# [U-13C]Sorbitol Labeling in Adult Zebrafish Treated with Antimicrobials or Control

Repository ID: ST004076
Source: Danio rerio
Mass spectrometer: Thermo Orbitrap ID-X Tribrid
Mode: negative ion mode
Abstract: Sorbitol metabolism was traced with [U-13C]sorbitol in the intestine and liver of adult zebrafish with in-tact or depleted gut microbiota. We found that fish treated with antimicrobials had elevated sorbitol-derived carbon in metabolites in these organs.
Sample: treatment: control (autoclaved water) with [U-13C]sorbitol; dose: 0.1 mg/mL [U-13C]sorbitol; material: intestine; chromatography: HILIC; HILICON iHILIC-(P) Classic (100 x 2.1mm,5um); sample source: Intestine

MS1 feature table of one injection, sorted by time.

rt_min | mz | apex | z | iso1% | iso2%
2.02 | 238.075 | 9.1e3 | - | - | -
2.02 | 102.056 | 7.4e3 | - | - | -
2.02 | 484.273 | 7.3e3 | - | - | -
2.02 | 497.293 | 7.3e3 | - | - | -
2.02 | 397.114 | 6.6e3 | - | - | -
2.02 | 211.098 | 5.6e3 | - | - | -
2.03 | 180.030 | 2.6e4 | - | - | -
2.03 | 516.280 | 6.8e4 | - | - | -
2.03 | 171.066 | 1.4e4 | - | - | -
2.03 | 308.117 | 1.2e4 | - | - | -
2.03 | 346.169 | 1.2e4 | - | - | -
2.03 | 325.129 | 9.9e3 | - | - | -
2.03 | 280.086 | 9.3e3 | - | - | -
2.03 | 123.980 | 7.5e3 | - | - | -
2.03 | 382.195 | 5.9e3 | - | - | -
2.03 | 82.041 | 5.7e3 | - | - | -
2.04 | 129.056 | 9.4e4 | 1 | 7 | -
2.04 | 532.334 | 3.3e4 | - | - | -
2.04 | 531.256 | 3.3e4 | - | - | -
2.04 | 156.001 | 2.7e4 | - | - | -
2.04 | 348.102 | 2.7e4 | - | - | -
2.04 | 133.077 | 2.0e4 | - | - | -
2.04 | 531.377 | 1.9e4 | - | - | -
2.04 | 531.212 | 1.3e4 | - | - | -
2.04 | 79.957 | 1.2e4 | - | - | -
2.04 | 243.052 | 1.0e4 | - | - | -
2.04 | 302.052 | 7.4e3 | - | - | -
2.04 | 154.471 | 7.3e3 | - | - | -
2.04 | 105.019 | 6.9e3 | - | - | -
2.04 | 135.045 | 6.4e3 | - | - | -
2.04 | 133.326 | 5.6e3 | - | - | -
2.05 | 270.101 | 3.2e4 | - | - | -
2.05 | 397.187 | 2.1e4 | - | - | -
2.05 | 199.170 | 1.4e4 | - | - | -
2.05 | 227.201 | 1.4e4 | - | - | -
2.05 | 235.084 | 1.4e4 | - | - | -
2.05 | 549.288 | 1.1e4 | - | - | -
2.05 | 191.108 | 8.2e3 | - | - | -
2.05 | 218.006 | 6.9e3 | - | - | -
2.05 | 348.185 | 6.1e3 | - | - | -
